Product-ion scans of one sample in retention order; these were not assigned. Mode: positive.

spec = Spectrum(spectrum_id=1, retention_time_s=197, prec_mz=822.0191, moz=[822.0153, 624.8043, 222.1155, 607.7560, 252.1571, 237.0907, 518.0422, 689.2338, 502.0448, 730.9811, 472.8344, 346.8218, 111.0708, 678.9628, 364.9818, 635.0941, 478.9178, 685.0390], ab=[100, 17, 15, 15, 14, 12, 11, 11, 10, 10, 10, 9, 9, 9, 9, 9, 9, 9])

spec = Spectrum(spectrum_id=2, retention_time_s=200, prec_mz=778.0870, moz=[693.9911, 694.9928, 736.0679, 592.8378, 547.8453, 600.8350, 397.0112, 407.7323, 429.1047, 522.9022, 495.8959, 509.9789, 613.2553, 384.9398, 380.0697, 237.1885, 534.0832, 500.8257], ab=[100, 13, 12, 8, 8, 8, 7, 7, 7, 7, 7, 7, 7, 6, 6, 6, 6, 6])

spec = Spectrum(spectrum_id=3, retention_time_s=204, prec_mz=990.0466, moz=[922.0054, 480.5034, 532.9357, 706.9324, 413.2869, 634.0479, 240.9677, 479.8653, 600.9970, 745.9095, 196.1277, 711.6348, 648.8362, 944.0513, 585.8369, 410.4366, 922.0665, 734.6810], ab=[100, 22, 21, 21, 20, 20, 17, 16, 16, 16, 15, 15, 15, 14, 14, 13, 13, 13])

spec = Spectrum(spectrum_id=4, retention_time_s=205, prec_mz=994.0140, moz=[922.0048, 673.1416, 480.9862, 306.2469, 533.5201, 385.9562, 767.0244, 923.0206, 604.9517, 534.5113, 668.4243, 427.2132, 802.5695, 581.9223, 432.1484, 573.8231, 735.7195, 593.8821], ab=[100, 20, 17, 16, 15, 14, 14, 13, 13, 12, 12, 11, 11, 10, 10, 10, 10, 9])

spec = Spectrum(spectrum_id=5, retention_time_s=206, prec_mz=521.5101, moz=[281.0427, 348.9851, 331.2412, 328.9720, 451.4946, 292.8689, 318.9823, 367.9668, 186.2117, 247.0881, 402.1870, 491.9725, 442.9838, 290.8849, 299.0406, 483.0004, 442.4929, 375.9230], ab=[100, 94, 87, 86, 79, 77, 70, 68, 67, 59, 59, 59, 57, 54, 54, 54, 53, 50])

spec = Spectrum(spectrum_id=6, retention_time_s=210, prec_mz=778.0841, moz=[693.9894, 489.8877, 549.1042, 596.8679, 694.9879, 555.7731, 556.9624, 668.7357, 767.3231, 319.0021, 305.8768, 402.9566, 733.9616, 448.7901, 694.0560, 663.0417, 384.9630, 629.0511], ab=[100, 23, 20, 18, 17, 14, 14, 12, 12, 12, 12, 11, 11, 11, 11, 11, 10, 10])

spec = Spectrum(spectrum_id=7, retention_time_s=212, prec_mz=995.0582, moz=[922.0154, 234.9973, 538.5228, 612.2993, 475.9785, 923.0106, 692.4651, 760.0169, 696.0684, 809.8251, 956.1441, 656.8770, 632.8200, 734.7990, 700.6453, 907.2853, 597.8974, 784.6516], ab=[100, 15, 15, 15, 15, 14, 12, 12, 12, 12, 12, 11, 11, 11, 11, 11, 10, 10])

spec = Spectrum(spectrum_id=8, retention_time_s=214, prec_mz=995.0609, moz=[922.0081, 923.0067, 924.0167, 727.7883, 541.3062, 841.8116, 858.9613, 881.9902, 752.7344, 538.5451, 672.9440, 787.4371, 564.8464, 276.0836, 661.7399, 751.2388, 794.2151, 523.7980], ab=[100, 30, 12, 10, 10, 9, 9, 9, 9, 8, 8, 8, 8, 8, 7, 7, 7, 7])

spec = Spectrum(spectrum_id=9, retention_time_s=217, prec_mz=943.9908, moz=[943.9849, 902.0065, 507.4884, 489.4821, 480.4815, 461.2297, 490.5139, 693.7534, 728.5607, 657.9585, 680.0588, 618.9252, 442.4763, 757.1995, 470.9416, 473.9648, 664.6525, 413.2583], ab=[100, 13, 8, 7, 7, 6, 6, 5, 4, 4, 4, 4, 4, 4, 4, 4, 4, 4])

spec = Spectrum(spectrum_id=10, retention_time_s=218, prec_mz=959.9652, moz=[957.9858, 476.0046, 957.8132, 955.9740, 561.9556, 814.6355, 663.9516, 312.9618, 660.4473, 891.2315, 902.0120, 494.8912, 648.7733, 803.9734, 498.4875, 876.7319, 843.3474, 500.9187], ab=[100, 21, 19, 16, 16, 15, 14, 14, 14, 13, 12, 11, 10, 10, 9, 9, 9, 9])

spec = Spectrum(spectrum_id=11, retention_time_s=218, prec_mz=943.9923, moz=[943.9922, 424.4739, 451.4832, 480.4915, 399.8977, 901.9990, 489.4923, 498.4913, 845.9644, 785.7997, 716.9578, 489.9788, 432.4773, 621.8279, 561.3416, 729.7825, 706.6363, 815.2033], ab=[100, 10, 7, 5, 5, 5, 5, 5, 4, 4, 4, 4, 4, 3, 3, 3, 3, 3])

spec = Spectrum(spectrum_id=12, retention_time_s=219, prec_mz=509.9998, moz=[424.4794, 312.9731, 442.4758, 385.3108, 433.4844, 451.4930, 233.2102, 201.0458, 480.4706, 460.4973, 433.9466, 347.1173, 323.2188, 498.4818, 507.4895, 367.4526, 175.9905, 477.0149], ab=[100, 60, 51, 50, 48, 47, 45, 44, 40, 39, 38, 37, 36, 36, 36, 35, 34, 34])

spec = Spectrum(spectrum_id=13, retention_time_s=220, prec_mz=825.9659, moz=[825.9683, 822.0174, 693.9550, 380.0770, 684.9191, 584.8835, 440.9314, 636.7949, 310.0556, 304.0150, 522.0385, 583.6765, 600.8368, 296.9529, 568.8282, 563.3494, 583.9712, 663.0425], ab=[100, 7, 5, 5, 4, 4, 4, 4, 4, 3, 3, 3, 3, 3, 3, 3, 3, 3])

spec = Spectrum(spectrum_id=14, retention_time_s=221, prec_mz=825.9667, moz=[825.9683, 822.0152, 823.0170, 823.0480, 693.9395, 219.0955, 534.2896, 634.8113, 643.2180, 531.9417, 447.9159, 518.8538, 636.8677, 725.1291, 507.0822, 693.0724, 373.9120, 708.0928], ab=[100, 16, 6, 6, 5, 4, 4, 4, 4, 3, 3, 3, 3, 3, 3, 3, 3, 3])

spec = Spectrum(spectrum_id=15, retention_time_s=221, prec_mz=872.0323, moz=[829.9821, 830.9988, 695.2826, 872.0333, 238.0289, 487.0310, 844.9848, 473.8467, 730.7957, 654.9546, 564.7949, 673.9831, 345.9817, 769.1412, 600.6334, 319.1281, 791.1954, 728.8724], ab=[100, 37, 20, 17, 16, 14, 14, 13, 13, 12, 12, 12, 12, 11, 11, 11, 11, 10])

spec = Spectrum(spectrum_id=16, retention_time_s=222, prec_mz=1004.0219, moz=[943.9870, 945.0183, 407.4526, 922.0038, 451.9657, 694.9574, 990.9850, 876.1461, 265.1743, 510.4861, 449.4465, 817.2292, 433.4837, 753.8222, 562.8967, 894.8714, 543.5071, 829.8120], ab=[100, 18, 10, 9, 8, 8, 8, 7, 6, 6, 6, 6, 6, 6, 5, 5, 5, 5])

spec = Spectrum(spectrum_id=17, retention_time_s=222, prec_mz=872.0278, moz=[829.9822, 326.9292, 831.0081, 366.7938, 481.9122, 478.9435, 525.1750, 668.4150, 615.0966, 830.9730, 488.9589, 335.9834, 514.8422, 648.9128, 797.6907, 611.3244, 534.7509, 638.8882], ab=[100, 18, 15, 14, 14, 12, 12, 11, 11, 11, 10, 10, 10, 10, 10, 9, 9, 9])

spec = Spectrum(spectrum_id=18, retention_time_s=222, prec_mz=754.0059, moz=[711.9557, 713.9517, 712.9574, 550.9654, 473.1108, 581.9271, 528.9421, 293.1374, 714.9584, 506.9379, 578.9645, 501.9558, 698.8726, 607.9396, 709.0118, 344.9439, 344.9857, 404.8791], ab=[100, 21, 12, 8, 8, 8, 7, 7, 7, 6, 6, 6, 6, 5, 5, 5, 5, 5])

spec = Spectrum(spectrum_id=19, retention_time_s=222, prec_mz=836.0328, moz=[808.0048, 836.0317, 809.0089, 683.0295, 704.7409, 564.9816, 290.9359, 434.9430, 578.7269, 409.9158, 759.9727, 443.1722, 526.8620, 543.9852, 681.0012, 688.9647, 228.9851, 594.9185], ab=[100, 71, 24, 14, 13, 11, 10, 10, 10, 9, 9, 9, 9, 9, 9, 9, 9, 9])

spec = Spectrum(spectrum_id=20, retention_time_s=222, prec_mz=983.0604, moz=[922.0082, 943.9832, 645.6156, 922.9802, 523.0106, 845.6830, 608.8566, 484.1395, 616.8440, 949.4626, 687.0328, 764.8826, 854.9225, 627.5144, 814.8033, 752.6506, 963.0223, 300.0546], ab=[100, 20, 11, 11, 11, 11, 10, 10, 9, 9, 9, 9, 9, 8, 8, 8, 8, 7])

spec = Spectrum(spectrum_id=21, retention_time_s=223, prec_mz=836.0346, moz=[808.0043, 836.0362, 809.0118, 604.8476, 631.5462, 533.0469, 277.0219, 671.0455, 299.0616, 359.0469, 547.9001, 574.8693, 540.6791, 626.9393, 517.4466, 538.6646, 314.0545, 646.8646], ab=[100, 63, 31, 14, 11, 10, 9, 8, 8, 8, 8, 8, 7, 7, 7, 6, 6, 6])

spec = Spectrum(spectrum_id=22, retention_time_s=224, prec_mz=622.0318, moz=[622.0259, 540.0113, 393.9803, 398.9930, 236.9353, 437.0631, 363.1669, 349.0905, 549.2803, 408.8973, 396.3881, 336.9395, 500.0360, 345.1565, 477.9871, 504.9459, 530.0603, 557.9930], ab=[100, 41, 19, 16, 15, 15, 14, 13, 13, 13, 13, 12, 11, 10, 10, 9, 8, 8])

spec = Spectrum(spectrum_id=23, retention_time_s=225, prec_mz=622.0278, moz=[622.0297, 390.3775, 484.9756, 195.1669, 384.9615, 540.0123, 337.1152, 507.5021, 302.9439, 393.9590, 501.7198, 540.9433, 545.2211, 541.1497, 406.9639, 472.6948, 389.0260, 441.0061], ab=[100, 17, 16, 14, 13, 13, 12, 11, 11, 11, 10, 10, 10, 10, 10, 9, 9, 8])

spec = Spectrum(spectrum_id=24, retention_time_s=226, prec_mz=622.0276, moz=[622.0356, 540.0113, 482.5384, 315.0269, 475.9959, 558.0223, 229.0109, 390.7493, 555.7864, 355.0261, 447.0638, 267.0202, 415.9689, 286.9370, 199.1060, 377.3207, 496.9278, 514.9597], ab=[100, 27, 11, 9, 9, 9, 9, 8, 8, 7, 7, 7, 7, 7, 7, 7, 7, 7])

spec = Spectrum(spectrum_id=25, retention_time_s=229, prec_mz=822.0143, moz=[822.0123, 647.9815, 597.2882, 276.9200, 689.9885, 456.9854, 661.0220, 476.9226, 610.0619, 287.0961, 603.0417, 572.0128, 693.9429, 431.0288, 329.1275, 696.9227, 519.9225, 631.8637], ab=[100, 25, 24, 22, 21, 20, 20, 20, 18, 17, 17, 15, 15, 15, 15, 14, 13, 13])

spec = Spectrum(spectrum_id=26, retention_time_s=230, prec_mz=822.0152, moz=[822.0120, 538.8416, 615.9003, 638.9261, 305.9467, 527.5047, 401.7375, 689.9969, 570.8436, 536.9581, 693.1301, 302.9185, 274.9260, 577.1884, 592.9057, 523.0603, 661.0547, 581.9266], ab=[100, 13, 12, 11, 11, 10, 9, 9, 9, 9, 9, 8, 7, 7, 7, 6, 6, 6])

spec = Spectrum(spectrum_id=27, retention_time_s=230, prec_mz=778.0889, moz=[693.9941, 665.0164, 576.0706, 307.1013, 508.9214, 468.9982, 359.0805, 496.8455, 564.2507, 606.7963, 424.1236, 559.8165, 436.0443, 560.8195, 663.1694, 571.8275, 484.8209, 463.0637], ab=[100, 18, 16, 16, 15, 14, 13, 13, 13, 13, 13, 13, 12, 12, 12, 12, 12, 11])

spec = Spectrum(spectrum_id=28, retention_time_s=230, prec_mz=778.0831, moz=[693.9951, 650.9560, 517.9930, 451.9822, 544.8711, 393.9902, 694.9904, 615.0106, 500.7513, 424.8293, 365.2653, 733.9365, 463.0036, 391.9894, 439.8581, 340.1545, 506.0180, 573.9432], ab=[100, 20, 18, 17, 17, 16, 16, 15, 14, 13, 13, 12, 12, 12, 12, 11, 11, 11])

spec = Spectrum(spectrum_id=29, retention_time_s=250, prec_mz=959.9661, moz=[957.9853, 480.4832, 688.5806, 922.0045, 397.8909, 768.8895, 762.1531, 195.0955, 410.8831, 468.0636, 889.8652, 898.1107, 390.9872, 230.0283, 661.1427, 763.9771, 753.8284, 546.1882], ab=[100, 19, 19, 17, 16, 15, 14, 13, 13, 13, 13, 13, 13, 12, 12, 12, 12, 12])

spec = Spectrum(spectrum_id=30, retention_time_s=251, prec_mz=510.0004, moz=[395.4801, 424.4739, 451.4972, 442.4951, 489.9177, 332.2034, 386.4778, 339.9737, 433.9405, 404.4620, 247.0797, 412.0708, 368.9719, 368.2473, 434.9169, 480.4820, 392.8865, 330.9753], ab=[100, 41, 38, 32, 27, 26, 25, 24, 24, 23, 21, 21, 20, 19, 17, 16, 15, 15])

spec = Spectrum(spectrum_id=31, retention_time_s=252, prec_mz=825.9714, moz=[825.9698, 822.0156, 588.9141, 650.3094, 517.4647, 495.1717, 695.9288, 543.8573, 567.2215, 628.8427, 824.0557, 687.0078, 506.3158, 570.8091, 192.8503, 584.5100, 456.9499, 582.1400], ab=[100, 12, 6, 5, 5, 5, 5, 4, 4, 4, 4, 4, 4, 4, 3, 3, 3, 3])

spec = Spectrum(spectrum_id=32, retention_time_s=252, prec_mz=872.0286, moz=[829.9879, 346.9303, 313.9901, 479.7181, 495.8982, 326.9947, 740.4201, 550.9799, 323.9898, 672.7298, 632.9073, 668.0842, 608.0202, 663.4765, 723.1486, 830.0505, 545.1028, 690.7055], ab=[100, 17, 17, 15, 14, 13, 13, 12, 12, 11, 10, 10, 10, 10, 10, 10, 10, 10])

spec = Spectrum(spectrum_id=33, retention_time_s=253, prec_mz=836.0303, moz=[808.0057, 836.0313, 296.9779, 808.9980, 560.7509, 809.0757, 595.7115, 608.7152, 674.1669, 557.9576, 807.0084, 404.9327, 603.0156, 705.0856, 675.9804, 458.0269, 534.8515, 669.8696], ab=[100, 64, 18, 17, 13, 13, 13, 12, 12, 12, 12, 12, 12, 11, 10, 10, 10, 10])

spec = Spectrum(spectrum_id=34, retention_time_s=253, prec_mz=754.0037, moz=[711.9532, 713.9462, 712.9603, 579.9175, 307.9780, 711.8369, 506.8557, 499.9487, 692.3743, 479.9435, 592.9319, 672.8623, 556.8099, 507.1993, 465.9315, 540.1549, 588.8629, 500.9930], ab=[100, 67, 30, 20, 17, 17, 16, 14, 13, 13, 13, 12, 12, 11, 11, 11, 11, 10])

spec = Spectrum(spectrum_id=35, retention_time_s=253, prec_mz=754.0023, moz=[711.9592, 712.9722, 713.9455, 579.9346, 322.3125, 497.2225, 502.9028, 535.0117, 453.7001, 583.7777, 653.8519, 714.9916, 719.0599, 386.0531, 588.9294, 384.9255, 390.9840, 510.9265], ab=[100, 17, 15, 10, 7, 7, 7, 7, 6, 6, 5, 5, 5, 5, 5, 5, 5, 5])

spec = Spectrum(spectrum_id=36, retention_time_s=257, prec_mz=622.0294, moz=[622.0312, 478.0136, 558.0097, 500.4452, 325.9016, 331.9400, 357.0513, 415.9803, 358.8928, 441.1200, 388.0482, 283.9954, 437.1243, 530.0000, 436.8011, 513.1074, 588.2475, 438.1210], ab=[100, 17, 13, 11, 9, 9, 9, 8, 8, 8, 7, 7, 7, 7, 7, 6, 6, 6])

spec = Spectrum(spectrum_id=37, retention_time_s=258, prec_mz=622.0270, moz=[622.0287, 540.0157, 424.4693, 475.9859, 424.8727, 313.1168, 351.9764, 236.9586, 433.8965, 399.1752, 455.9771, 265.0002, 316.0196, 438.1584, 448.8471, 414.9415, 471.7747, 510.9829], ab=[100, 16, 11, 10, 9, 9, 9, 8, 8, 7, 7, 7, 7, 6, 6, 6, 6, 6])

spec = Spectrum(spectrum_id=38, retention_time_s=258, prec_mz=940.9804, moz=[902.0071, 388.1393, 442.4995, 611.8500, 757.0389, 628.6041, 452.5360, 385.1832, 491.1365, 606.9243, 395.4818, 419.3059, 399.9313, 660.0535, 693.0043, 868.7863, 692.0685, 795.8696], ab=[100, 89, 84, 67, 64, 64, 57, 56, 56, 54, 53, 50, 48, 47, 46, 46, 46, 46])

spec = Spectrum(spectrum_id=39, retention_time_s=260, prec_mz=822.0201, moz=[822.0228, 362.9975, 718.8928, 446.7843, 518.7589, 287.1647, 434.8776, 478.0625, 744.9230, 487.1599, 662.9016, 725.5214, 485.8915, 501.9303, 536.9888, 587.8415, 292.9187, 441.1008], ab=[100, 16, 15, 15, 15, 14, 12, 12, 11, 10, 10, 10, 9, 9, 9, 9, 8, 8])

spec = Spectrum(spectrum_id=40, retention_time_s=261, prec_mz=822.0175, moz=[822.0190, 718.8478, 643.2430, 615.9532, 699.0502, 409.9536, 594.7310, 354.0829, 636.3564, 789.0610, 568.2715, 681.7972, 514.9310, 590.8233, 620.1880, 456.8460, 611.8125, 581.9247], ab=[100, 23, 20, 18, 18, 17, 16, 16, 16, 15, 15, 14, 14, 14, 13, 13, 13, 13])

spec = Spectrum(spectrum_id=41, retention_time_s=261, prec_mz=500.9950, moz=[346.9939, 199.0462, 433.9332, 349.9299, 442.9986, 206.9953, 489.9058, 291.0231, 415.1367, 208.9445, 364.9255, 332.8811, 357.9035, 408.1458, 439.0915, 286.1826, 400.9399, 364.3484], ab=[100, 90, 87, 77, 76, 75, 71, 68, 65, 56, 56, 55, 55, 54, 53, 52, 50, 48])

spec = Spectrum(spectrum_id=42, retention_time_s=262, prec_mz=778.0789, moz=[693.9933, 694.9847, 457.0351, 245.0622, 561.9025, 741.1750, 770.1910, 299.9747, 755.8458, 454.2507, 569.9144, 582.9121, 586.0062, 721.9074, 440.8770, 458.2303, 516.3124, 406.9121], ab=[100, 17, 13, 12, 11, 10, 10, 10, 9, 9, 9, 9, 8, 8, 8, 8, 8, 7])

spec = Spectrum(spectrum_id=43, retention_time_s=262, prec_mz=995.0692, moz=[922.0118, 631.9934, 528.5222, 701.9602, 448.0879, 481.6628, 748.9039, 702.8342, 664.8428, 461.5033, 544.8664, 692.7819, 756.6479, 848.7903, 629.0355, 653.2766, 414.0124, 607.5410], ab=[100, 19, 18, 16, 15, 15, 14, 13, 12, 11, 11, 11, 11, 11, 11, 11, 10, 10])

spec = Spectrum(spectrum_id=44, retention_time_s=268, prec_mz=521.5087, moz=[480.4942, 395.9846, 424.4638, 395.4797, 386.4729, 442.9877, 396.6750, 509.9222, 209.1160, 288.0401, 412.0060, 434.9538, 480.9769, 285.1229, 368.9611, 464.8904, 348.0303, 399.0038], ab=[100, 75, 74, 65, 53, 53, 46, 44, 42, 41, 41, 41, 41, 38, 37, 36, 33, 33])

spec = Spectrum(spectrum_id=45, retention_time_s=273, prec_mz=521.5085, moz=[348.9869, 426.4090, 248.8909, 409.0525, 505.1485, 374.0902, 209.1152, 450.2011, 280.9790, 454.9548, 433.9299, 339.9795, 316.9453, 269.8647, 352.8858, 364.1042, 351.1049, 405.1194], ab=[100, 87, 78, 77, 75, 75, 68, 65, 63, 63, 62, 59, 55, 54, 50, 50, 49, 48])

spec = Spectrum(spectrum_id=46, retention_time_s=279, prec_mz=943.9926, moz=[943.9975, 480.4735, 901.9927, 386.4683, 544.4230, 617.6545, 489.5276, 451.5065, 935.6666, 499.5292, 442.4687, 426.1119, 452.7996, 394.9274, 657.9883, 748.7826, 451.7773, 468.0947], ab=[100, 11, 9, 9, 7, 7, 7, 7, 7, 6, 6, 6, 6, 6, 6, 5, 5, 5])

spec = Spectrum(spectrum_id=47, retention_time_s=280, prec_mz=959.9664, moz=[957.9928, 407.9239, 409.5024, 763.8655, 503.9685, 760.9200, 569.0259, 626.8945, 245.1088, 729.4203, 879.0890, 528.7543, 626.0313, 480.5033, 363.4465, 790.3657, 741.8096, 676.6349], ab=[100, 28, 21, 20, 18, 16, 16, 16, 15, 15, 15, 13, 13, 13, 13, 13, 13, 12])

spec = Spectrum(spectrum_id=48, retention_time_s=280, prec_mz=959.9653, moz=[957.9982, 659.0072, 958.2920, 383.8839, 600.9550, 507.4953, 189.0673, 722.9717, 665.1059, 622.4097, 498.4976, 660.9691, 825.8354, 595.1659, 680.8347, 347.0237, 573.4891, 387.9166], ab=[100, 22, 22, 22, 22, 19, 18, 17, 17, 16, 16, 15, 15, 14, 14, 14, 14, 14])

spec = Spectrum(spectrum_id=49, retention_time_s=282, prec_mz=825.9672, moz=[825.9653, 822.0162, 301.9293, 601.5073, 693.9410, 518.9664, 687.6819, 337.8990, 677.0108, 823.0098, 581.9248, 426.7894, 445.1298, 705.8961, 731.8612, 786.0903, 666.1289, 344.9377], ab=[100, 8, 7, 6, 6, 6, 5, 5, 5, 5, 4, 4, 4, 4, 4, 4, 4, 3])

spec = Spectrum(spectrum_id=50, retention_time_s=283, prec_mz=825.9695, moz=[825.9711, 822.0250, 823.0145, 706.0358, 823.0467, 348.0618, 688.8392, 500.9097, 649.7896, 824.0236, 445.9144, 642.8305, 633.8988, 631.9796, 490.9124, 785.0380, 581.2468, 629.9436], ab=[100, 11, 5, 5, 5, 4, 4, 4, 4, 4, 4, 4, 4, 4, 4, 4, 4, 3])

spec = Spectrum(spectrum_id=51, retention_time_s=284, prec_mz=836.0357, moz=[808.0056, 836.0384, 809.0168, 527.9929, 421.0316, 341.3081, 399.2545, 593.8793, 240.0820, 518.8539, 711.3231, 546.6978, 569.0952, 356.0589, 359.0576, 581.2321, 628.1720, 726.9614], ab=[100, 46, 36, 17, 15, 15, 15, 15, 13, 12, 12, 11, 11, 11, 11, 10, 10, 10])

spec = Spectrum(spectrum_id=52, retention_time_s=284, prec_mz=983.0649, moz=[922.0150, 923.0332, 818.0483, 750.8641, 443.4941, 489.4954, 648.7385, 477.1899, 866.9728, 524.8127, 531.9871, 844.8281, 322.2749, 672.1750, 798.9563, 808.0057, 465.4223, 593.1996], ab=[100, 21, 12, 11, 10, 10, 10, 10, 10, 9, 9, 8, 8, 8, 8, 8, 8, 8])

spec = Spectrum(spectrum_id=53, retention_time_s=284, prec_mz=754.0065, moz=[711.9572, 713.9600, 579.9324, 694.2200, 353.0799, 752.4020, 294.9750, 653.0279, 453.8185, 374.9987, 557.0892, 394.8143, 213.0189, 217.1107, 398.9061, 699.1483, 636.7775, 588.7983], ab=[100, 33, 13, 8, 7, 7, 7, 7, 6, 6, 6, 6, 6, 6, 6, 6, 5, 5])

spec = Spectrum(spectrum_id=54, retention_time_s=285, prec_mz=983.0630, moz=[922.0132, 923.0148, 498.5140, 656.6443, 391.8809, 591.9878, 212.0336, 491.9737, 749.2004, 567.8515, 457.9786, 850.9097, 553.9109, 612.0684, 841.1629, 413.2756, 854.2383, 773.0275], ab=[100, 44, 15, 13, 12, 11, 11, 11, 11, 10, 10, 10, 9, 9, 9, 9, 9, 8])

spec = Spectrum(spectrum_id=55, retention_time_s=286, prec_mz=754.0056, moz=[711.9600, 713.9598, 712.9647, 516.8746, 556.8885, 490.9346, 430.4489, 482.9239, 602.7963, 357.2357, 368.7082, 378.9451, 409.0562, 425.6927, 394.8901, 535.0497, 635.0515, 737.8814], ab=[100, 39, 22, 18, 11, 11, 11, 10, 10, 10, 9, 9, 9, 8, 8, 8, 8, 8])

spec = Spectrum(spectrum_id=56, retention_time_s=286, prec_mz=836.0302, moz=[808.0016, 836.0297, 808.9957, 335.0051, 413.9425, 504.6992, 316.8677, 513.9603, 203.0537, 299.9191, 358.0635, 301.0630, 643.8628, 498.7762, 237.0343, 550.8146, 359.0266, 438.4894], ab=[100, 68, 18, 14, 13, 13, 12, 12, 12, 11, 11, 11, 11, 10, 10, 10, 10, 10])

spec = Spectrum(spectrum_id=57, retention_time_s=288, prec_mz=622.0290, moz=[622.0286, 540.0080, 438.4588, 450.9396, 455.9215, 477.9949, 501.4657, 496.8329, 222.0029, 404.9447, 411.8666, 370.9025, 500.9452, 306.8535, 540.9911, 455.9868, 362.9694, 359.2425], ab=[100, 18, 10, 8, 8, 8, 7, 7, 6, 6, 5, 5, 5, 5, 5, 5, 5, 4])

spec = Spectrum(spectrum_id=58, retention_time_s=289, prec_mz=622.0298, moz=[622.0298, 466.8751, 187.0099, 326.9757, 605.3604, 430.8988, 462.8822, 164.9857, 436.1030, 398.4536, 352.0487, 548.9742, 418.8181, 601.2714, 525.0018, 540.0092, 491.0067, 471.8553], ab=[100, 17, 13, 12, 10, 10, 10, 9, 9, 9, 8, 8, 8, 7, 7, 7, 7, 6])

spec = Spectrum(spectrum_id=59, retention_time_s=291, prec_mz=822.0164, moz=[822.0164, 628.3964, 715.0065, 465.0297, 460.8260, 238.9742, 522.8123, 628.4719, 634.8845, 671.0125, 673.1264, 677.1314, 257.0667, 396.7815, 320.8960, 542.6248, 581.9211, 727.0662], ab=[100, 17, 15, 15, 14, 14, 13, 12, 12, 11, 11, 11, 11, 11, 9, 9, 9, 9])

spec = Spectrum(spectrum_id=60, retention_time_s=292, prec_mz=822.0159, moz=[822.0146, 693.9474, 440.2394, 695.1902, 796.8062, 548.5690, 648.7488, 270.8510, 527.6774, 538.1717, 644.9539, 186.9427, 606.8182, 602.9500, 331.0154, 378.9941, 677.0105, 504.8097], ab=[100, 17, 13, 13, 13, 13, 13, 12, 12, 11, 11, 10, 10, 9, 9, 8, 8, 8])

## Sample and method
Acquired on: maXis
Study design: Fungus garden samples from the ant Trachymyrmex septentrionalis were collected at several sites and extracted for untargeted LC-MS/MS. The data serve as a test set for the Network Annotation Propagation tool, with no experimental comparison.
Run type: blank
Method: C18 reversed phase, ESI, maXis Q-TOF
Data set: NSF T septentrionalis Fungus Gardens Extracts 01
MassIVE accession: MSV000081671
